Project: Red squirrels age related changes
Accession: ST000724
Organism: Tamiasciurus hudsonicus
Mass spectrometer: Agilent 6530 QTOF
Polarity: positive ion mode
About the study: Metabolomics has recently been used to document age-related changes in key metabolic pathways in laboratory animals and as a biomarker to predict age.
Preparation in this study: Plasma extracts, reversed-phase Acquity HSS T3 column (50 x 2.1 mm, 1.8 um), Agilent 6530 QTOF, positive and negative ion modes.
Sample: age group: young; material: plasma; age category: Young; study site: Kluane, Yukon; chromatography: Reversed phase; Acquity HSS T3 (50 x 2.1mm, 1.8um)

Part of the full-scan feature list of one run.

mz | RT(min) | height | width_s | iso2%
110.009 | 0.50 | 5.6e5 | 3 | 14
151.035 | 0.50 | 2.4e5 | 3 | 15
125.986 | 0.50 | 4.9e4 | 4 | -
223.989 | 0.51 | 2.2e4 | 3 | -
147.113 | 0.52 | 4.9e4 | 3 | -
133.097 | 0.52 | 2.9e4 | 3 | -
272.944 | 0.54 | 2.1e4 | 2 | -
226.952 | 0.55 | 4.0e5 | 3 | 1
90.977 | 0.55 | 1.7e5 | 3 | -
158.964 | 0.55 | 1.2e5 | 3 | -
430.914 | 0.55 | 9.1e4 | 2 | 2
362.927 | 0.55 | 7.6e4 | 2 | 3
498.902 | 0.55 | 5.0e4 | 2 | -
702.863 | 0.55 | 4.9e4 | 2 | 4
566.889 | 0.55 | 4.7e4 | 2 | -
838.838 | 0.55 | 3.9e4 | 2 | -
634.876 | 0.55 | 3.8e4 | 2 | -
242.925 | 0.55 | 3.0e4 | 3 | -
294.939 | 0.55 | 2.7e4 | 2 | -
216.923 | 0.57 | 1.1e5 | 2 | -
218.920 | 0.57 | 3.4e4 | 2 | -
280.091 | 0.60 | 7.0e4 | 2 | -
80.948 | 0.61 | 7.4e4 | 4 | -
140.047 | 0.64 | 9.3e4 | 2 | -
198.063 | 0.64 | 7.1e4 | 2 | -
176.081 | 0.64 | 3.9e4 | 3 | -
168.041 | 0.64 | 2.4e4 | 3 | -
61.023 | 0.65 | 6.1e5 | 3 | -
151.122 | 0.65 | 2.6e5 | 2 | -
257.125 | 0.65 | 1.7e5 | 2 | -
193.132 | 0.65 | 1.4e5 | 2 | -
76.058 | 0.65 | 7.5e4 | 2 | -
121.051 | 0.65 | 6.3e4 | 3 | -
136.027 | 0.65 | 5.0e4 | 3 | -
249.133 | 0.65 | 3.5e4 | 2 | -
132.056 | 0.66 | 2.9e5 | 3 | 4
154.037 | 0.66 | 5.8e4 | 3 | -
221.163 | 0.67 | 9.4e4 | 3 | -
263.174 | 0.67 | 7.8e4 | 2 | -
120.080 | 0.67 | 3.9e4 | 3 | -
173.020 | 0.67 | 3.7e4 | 3 | -
116.050 | 0.68 | 4.6e5 | 2 | -
70.048 | 0.68 | 9.2e4 | 3 | -
230.073 | 0.68 | 6.5e4 | 2 | -
365.086 | 0.68 | 5.8e4 | 3 | -
138.031 | 0.68 | 5.3e4 | 2 | -
252.056 | 0.68 | 4.3e4 | 2 | -
128.086 | 0.68 | 3.5e4 | 2 | -
144.080 | 0.68 | 2.3e4 | 2 | -
289.192 | 0.68 | 2.3e4 | 2 | -
160.108 | 0.68 | 1.9e4 | 2 | -
291.207 | 0.69 | 2.8e5 | 2 | -
140.052 | 0.70 | 3.3e4 | 3 | -
159.004 | 0.74 | 4.7e4 | 3 | -
236.987 | 0.75 | 7.5e4 | 3 | -
162.101 | 0.75 | 2.6e4 | 3 | -
450.997 | 0.75 | 2.2e4 | 3 | -
215.006 | 0.75 | 2.7e5 | 3 | -
135.002 | 0.84 | 3.1e4 | 7 | -
148.096 | 0.85 | 3.6e4 | 10 | -
159.025 | 0.85 | 7.3e4 | 13 | -
140.066 | 0.88 | 3.0e4 | 7 | -
118.085 | 0.89 | 1.1e6 | 6 | -
72.080 | 0.89 | 8.1e5 | 6 | -
130.049 | 0.89 | 7.0e4 | 4 | -
55.054 | 0.89 | 2.0e4 | 6 | -
204.120 | 0.92 | 5.4e4 | 4 | -
130.084 | 0.96 | 8.4e5 | 5 | 1
84.079 | 0.96 | 7.2e4 | 5 | -
152.061 | 0.96 | 4.0e4 | 4 | -
204.061 | 0.96 | 3.3e4 | 6 | -
142.084 | 0.97 | 2.7e4 | 4 | -
182.079 | 0.98 | 6.4e5 | 5 | 1
165.053 | 0.98 | 9.3e4 | 5 | -
136.074 | 0.98 | 4.2e4 | 5 | -
305.205 | 0.98 | 2.5e4 | 5 | -
160.095 | 0.99 | 5.6e4 | 4 | -
150.057 | 1.00 | 6.1e5 | 4 | -
133.030 | 1.00 | 9.8e4 | 4 | -
104.051 | 1.00 | 5.5e4 | 6 | 5
291.225 | 1.02 | 1.6e5 | 7 | 2
129.047 | 1.03 | 3.7e4 | 3 | -
146.114 | 1.04 | 2.3e6 | 3 | 1
215.012 | 1.05 | 1.2e5 | 3 | -
125.020 | 1.08 | 2.3e4 | 4 | -
137.046 | 1.11 | 5.6e5 | 5 | -
159.027 | 1.11 | 6.9e4 | 6 | -
123.055 | 1.11 | 3.5e4 | 6 | -
404.176 | 1.11 | 2.6e4 | 6 | 9
295.067 | 1.12 | 3.0e4 | 6 | 2
118.086 | 1.13 | 2.0e4 | 23 | -
130.052 | 1.22 | 5.5e4 | 6 | -
129.053 | 1.24 | 1.3e5 | 11 | -
202.180 | 1.26 | 8.2e4 | 6 | -
153.040 | 1.29 | 9.2e4 | 7 | -
160.098 | 1.29 | 3.7e4 | 16 | -
154.046 | 1.29 | 2.2e4 | 7 | -
182.080 | 1.34 | 1.8e6 | 6 | 1
165.054 | 1.34 | 3.0e5 | 6 | -
136.075 | 1.34 | 1.3e5 | 6 | -
